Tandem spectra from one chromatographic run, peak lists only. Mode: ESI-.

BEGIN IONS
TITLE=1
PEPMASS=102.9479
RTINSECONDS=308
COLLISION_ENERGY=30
74.9924 11
80.9363 11
81.0773 9
87.9242 100
END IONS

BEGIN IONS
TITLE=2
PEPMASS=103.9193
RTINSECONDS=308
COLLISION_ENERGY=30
55.4732 3
68.2701 3
70.5853 2
87.9243 6
92.6325 3
93.2806 3
103.9193 100
END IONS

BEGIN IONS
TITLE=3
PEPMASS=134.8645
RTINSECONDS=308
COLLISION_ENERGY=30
70.0754 1
90.9236 3
90.9970 6
100.9198 1
123.9074 2
134.8647 100
END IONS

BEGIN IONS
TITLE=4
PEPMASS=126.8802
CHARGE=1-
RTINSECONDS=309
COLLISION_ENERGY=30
78.9173 5
126.8802 100
END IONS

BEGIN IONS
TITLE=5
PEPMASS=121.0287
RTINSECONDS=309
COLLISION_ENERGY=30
61.9869 5
82.1075 4
93.0335 16
121.0286 100
END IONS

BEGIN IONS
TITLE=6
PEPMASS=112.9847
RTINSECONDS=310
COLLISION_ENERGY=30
68.9946 100
112.9849 5
END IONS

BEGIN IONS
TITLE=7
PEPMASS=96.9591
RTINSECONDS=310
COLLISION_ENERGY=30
78.9580 10
79.9563 6
96.9591 100
END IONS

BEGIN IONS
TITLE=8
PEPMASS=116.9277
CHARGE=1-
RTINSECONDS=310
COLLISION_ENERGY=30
59.0124 3
66.0085 5
71.0488 2
73.0283 8
84.9680 3
91.0673 2
94.0357 2
99.9249 27
116.9277 100
END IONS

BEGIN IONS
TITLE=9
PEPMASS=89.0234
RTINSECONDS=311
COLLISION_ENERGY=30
52.6788 2
52.8865 3
56.8372 3
87.3942 3
89.0234 100
END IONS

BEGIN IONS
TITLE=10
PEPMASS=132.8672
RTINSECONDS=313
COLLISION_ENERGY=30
68.9944 10
70.0231 1
70.0278 2
112.9846 3
132.8672 100
END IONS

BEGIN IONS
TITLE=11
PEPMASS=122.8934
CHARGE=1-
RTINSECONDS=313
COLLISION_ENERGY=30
61.9867 8
75.0659 8
78.9968 21
87.9241 22
94.9922 11
122.8932 100
END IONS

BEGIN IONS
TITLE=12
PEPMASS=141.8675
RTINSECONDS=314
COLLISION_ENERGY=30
73.4161 4
92.6275 7
104.5295 4
117.2808 4
123.9012 25
141.8677 100
END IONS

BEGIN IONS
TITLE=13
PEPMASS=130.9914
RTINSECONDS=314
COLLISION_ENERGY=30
61.9872 100
102.9878 5
END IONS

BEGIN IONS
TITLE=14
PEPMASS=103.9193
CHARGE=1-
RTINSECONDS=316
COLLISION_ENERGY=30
59.9925 2
75.9103 2
87.9242 3
103.9193 100
END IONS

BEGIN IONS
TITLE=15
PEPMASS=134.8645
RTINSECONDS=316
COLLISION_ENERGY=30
52.0332 1
79.9422 1
90.9235 2
90.9971 6
134.8647 100
END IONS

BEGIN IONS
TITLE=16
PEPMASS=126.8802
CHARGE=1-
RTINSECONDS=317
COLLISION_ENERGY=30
83.0490 5
91.0846 4
110.8563 5
126.8802 100
END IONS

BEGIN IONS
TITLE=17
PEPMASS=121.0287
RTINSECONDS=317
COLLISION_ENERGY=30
50.2042 3
50.2532 3
55.7639 3
61.9872 5
93.0333 8
101.6619 4
121.0286 100
END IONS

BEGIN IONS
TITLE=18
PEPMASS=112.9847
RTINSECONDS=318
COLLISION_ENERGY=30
68.9946 100
112.9850 3
END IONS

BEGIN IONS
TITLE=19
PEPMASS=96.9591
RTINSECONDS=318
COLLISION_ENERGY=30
78.9579 9
79.9562 5
96.9591 100
END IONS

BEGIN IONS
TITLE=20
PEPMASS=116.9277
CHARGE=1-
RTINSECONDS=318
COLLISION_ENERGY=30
59.0126 2
66.0085 11
73.0282 2
99.9248 25
116.9277 100
END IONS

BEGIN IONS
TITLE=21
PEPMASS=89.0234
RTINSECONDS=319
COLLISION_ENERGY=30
51.2451 2
55.2714 2
58.7825 2
69.5064 2
73.6577 2
74.3141 2
87.0077 2
89.0234 100
END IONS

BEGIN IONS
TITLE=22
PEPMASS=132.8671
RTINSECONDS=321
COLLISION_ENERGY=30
55.9582 1
63.9911 1
68.9944 10
88.0346 1
112.9845 4
115.0033 2
132.8671 100
END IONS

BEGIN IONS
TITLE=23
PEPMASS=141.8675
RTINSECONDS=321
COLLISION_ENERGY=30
90.8700 4
123.9013 24
141.8674 100
END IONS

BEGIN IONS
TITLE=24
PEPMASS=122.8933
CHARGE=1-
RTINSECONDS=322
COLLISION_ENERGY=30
78.9969 26
87.9243 13
94.9914 12
95.9927 9
122.8934 100
END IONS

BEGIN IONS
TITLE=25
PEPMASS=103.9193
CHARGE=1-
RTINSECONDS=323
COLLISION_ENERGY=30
61.9871 4
62.4950 2
65.2773 3
87.9241 7
103.9193 100
END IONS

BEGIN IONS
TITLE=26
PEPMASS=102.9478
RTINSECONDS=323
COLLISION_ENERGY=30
57.0334 11
59.0126 13
87.9243 100
END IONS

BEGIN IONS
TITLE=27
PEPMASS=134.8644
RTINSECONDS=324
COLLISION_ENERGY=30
51.4224 1
59.4415 1
74.7923 1
90.9236 2
90.9969 6
92.6282 3
112.3666 1
118.4404 1
128.1997 1
134.8647 100
END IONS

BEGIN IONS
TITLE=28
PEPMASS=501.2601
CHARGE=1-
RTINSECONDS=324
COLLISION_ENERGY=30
61.9871 100
199.1718 2
END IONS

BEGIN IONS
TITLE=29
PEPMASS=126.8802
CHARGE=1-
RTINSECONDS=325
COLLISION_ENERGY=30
83.0487 4
89.9488 4
126.8802 100
END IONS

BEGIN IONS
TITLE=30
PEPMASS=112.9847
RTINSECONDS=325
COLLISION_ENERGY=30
68.9946 100
112.9846 4
END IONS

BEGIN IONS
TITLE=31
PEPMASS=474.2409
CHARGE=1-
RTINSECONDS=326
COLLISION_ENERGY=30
78.9580 6
199.1705 100
200.1742 3
224.0701 4
424.2486 26
END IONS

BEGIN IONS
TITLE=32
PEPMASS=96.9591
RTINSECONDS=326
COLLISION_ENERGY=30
78.9579 9
79.9562 6
96.9591 100
END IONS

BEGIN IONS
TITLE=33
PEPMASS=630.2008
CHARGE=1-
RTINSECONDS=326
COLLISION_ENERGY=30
61.9870 9
78.9580 16
87.9243 12
101.9508 20
102.9478 100
103.9197 6
145.9413 26
146.9380 97
165.0270 2
189.9318 9
190.9280 24
191.9465 7
199.1707 4
210.0537 2
224.0701 3
478.3440 2
524.1736 6
END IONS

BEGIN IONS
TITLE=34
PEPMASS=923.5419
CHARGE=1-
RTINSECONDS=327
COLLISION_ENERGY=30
78.9580 5
199.1705 100
200.1736 4
224.0693 5
424.2487 27
484.2703 8
END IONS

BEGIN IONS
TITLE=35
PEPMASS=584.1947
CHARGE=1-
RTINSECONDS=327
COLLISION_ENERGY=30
78.9579 100
138.9804 4
165.0262 5
168.0434 5
199.1701 25
210.0543 15
224.0694 22
373.9850 3
463.5608 3
480.1854 6
524.1711 19
END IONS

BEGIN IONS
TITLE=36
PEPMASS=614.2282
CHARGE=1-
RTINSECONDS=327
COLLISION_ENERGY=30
118.9655 12
146.9606 99
174.9559 100
END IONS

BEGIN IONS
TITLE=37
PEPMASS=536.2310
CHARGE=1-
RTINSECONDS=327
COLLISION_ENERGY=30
96.9591 100
97.0107 9
END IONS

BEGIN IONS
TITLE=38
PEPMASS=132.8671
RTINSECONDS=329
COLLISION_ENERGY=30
54.0625 1
68.9945 9
88.9225 1
109.0505 1
112.9847 2
126.0157 1
132.8672 100
END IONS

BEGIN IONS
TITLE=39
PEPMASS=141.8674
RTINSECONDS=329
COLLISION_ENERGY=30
52.0009 2
69.9658 3
123.9008 30
141.8674 100
END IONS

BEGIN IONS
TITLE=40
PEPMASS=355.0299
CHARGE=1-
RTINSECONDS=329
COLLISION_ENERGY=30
50.9207 2
61.9871 3
165.0077 4
165.0288 5
200.1534 3
205.7784 3
207.0098 3
265.0346 4
267.0501 100
268.0528 4
311.0404 35
355.0302 66
END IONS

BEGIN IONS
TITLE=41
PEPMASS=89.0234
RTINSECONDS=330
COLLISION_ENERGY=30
52.3411 2
56.5658 2
58.6102 2
59.0125 3
59.2535 2
60.6043 2
66.5286 2
89.0233 100
END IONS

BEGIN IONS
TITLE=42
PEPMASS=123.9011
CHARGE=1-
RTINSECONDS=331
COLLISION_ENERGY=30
64.0164 13
87.9244 100
105.9351 22
123.9011 71
END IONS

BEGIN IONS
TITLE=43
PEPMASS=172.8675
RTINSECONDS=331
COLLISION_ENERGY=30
128.8773 100
154.9470 35
END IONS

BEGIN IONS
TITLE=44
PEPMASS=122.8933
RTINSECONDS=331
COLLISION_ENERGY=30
78.9969 14
87.9241 11
89.0045 9
94.9914 10
122.8934 100
END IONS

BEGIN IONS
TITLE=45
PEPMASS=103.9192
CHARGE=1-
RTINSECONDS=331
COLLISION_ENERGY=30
59.0129 2
61.9872 3
69.8859 2
87.9244 12
103.9194 100
END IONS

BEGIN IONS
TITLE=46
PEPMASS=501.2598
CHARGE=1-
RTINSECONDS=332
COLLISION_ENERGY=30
61.9872 100
199.1711 3
END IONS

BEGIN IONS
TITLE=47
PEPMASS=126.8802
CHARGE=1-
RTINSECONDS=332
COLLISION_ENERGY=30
119.0036 5
126.8804 100
END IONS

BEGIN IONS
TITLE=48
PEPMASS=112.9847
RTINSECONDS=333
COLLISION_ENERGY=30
68.9946 100
112.9850 3
END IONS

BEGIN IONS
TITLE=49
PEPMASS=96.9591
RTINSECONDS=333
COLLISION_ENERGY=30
78.9579 8
79.9562 5
96.9591 100
END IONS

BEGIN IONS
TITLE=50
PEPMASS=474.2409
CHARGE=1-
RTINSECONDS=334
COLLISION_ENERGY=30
59.0177 2
71.0544 2
78.9579 4
164.9986 4
165.0203 4
199.1705 100
224.0708 3
342.3994 3
424.2484 26
431.9927 4
END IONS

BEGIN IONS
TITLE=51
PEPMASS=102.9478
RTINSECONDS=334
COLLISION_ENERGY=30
55.9183 9
57.0335 12
59.0127 13
87.9243 100
END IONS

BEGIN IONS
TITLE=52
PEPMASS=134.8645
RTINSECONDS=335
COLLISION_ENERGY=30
90.9236 2
90.9971 3
134.8647 100
END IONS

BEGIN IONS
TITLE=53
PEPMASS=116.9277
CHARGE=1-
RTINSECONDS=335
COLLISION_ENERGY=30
59.0126 2
66.0084 8
73.0282 3
85.0827 1
95.0077 2
99.9249 23
103.9429 1
116.9277 100
END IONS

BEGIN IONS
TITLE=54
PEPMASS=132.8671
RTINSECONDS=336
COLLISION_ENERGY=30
60.0825 1
63.9539 1
63.9913 1
68.9946 9
71.0127 1
72.9224 1
88.0697 1
102.1124 1
110.1469 1
112.9845 3
132.8671 100
END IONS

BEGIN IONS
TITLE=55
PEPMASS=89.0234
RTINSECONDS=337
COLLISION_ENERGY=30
50.7885 3
51.1317 3
51.7882 2
55.3350 3
71.0125 3
71.2064 3
78.2810 3
87.4710 3
89.0233 100
END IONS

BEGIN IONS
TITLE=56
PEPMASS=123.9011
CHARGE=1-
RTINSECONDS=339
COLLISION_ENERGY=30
50.1786 10
51.2260 11
66.7829 14
87.9242 100
105.9351 24
106.7175 15
123.9016 64
END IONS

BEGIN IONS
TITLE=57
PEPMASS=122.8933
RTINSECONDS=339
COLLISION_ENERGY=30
76.8726 7
78.9969 19
87.9244 16
94.9919 8
100.0530 9
122.8932 100
END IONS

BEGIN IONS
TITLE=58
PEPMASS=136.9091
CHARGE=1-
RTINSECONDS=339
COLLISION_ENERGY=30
92.9190 100
93.0335 15
107.1253 3
108.0209 5
END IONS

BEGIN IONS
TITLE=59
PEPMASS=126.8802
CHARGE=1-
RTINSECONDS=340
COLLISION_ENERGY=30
53.8164 4
53.9570 4
54.1839 4
57.1414 4
59.1899 4
59.5531 4
61.5905 4
63.2472 5
90.4039 5
93.2301 5
109.6884 6
111.4143 6
115.6300 5
126.8804 100
END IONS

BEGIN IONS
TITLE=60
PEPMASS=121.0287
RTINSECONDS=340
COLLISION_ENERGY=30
69.9759 3
80.9755 4
93.0334 9
121.0287 100
END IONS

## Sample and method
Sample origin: Homo sapiens
MS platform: Thermo Q Exactive Orbitrap
Sample: strain: T24 bladder cancer cell line; time: 24 h; material: cultured cells; method: negative mode, reversed phase; treatment: Hypoxia plus glucose restriction; sample source: T24 cells
Title: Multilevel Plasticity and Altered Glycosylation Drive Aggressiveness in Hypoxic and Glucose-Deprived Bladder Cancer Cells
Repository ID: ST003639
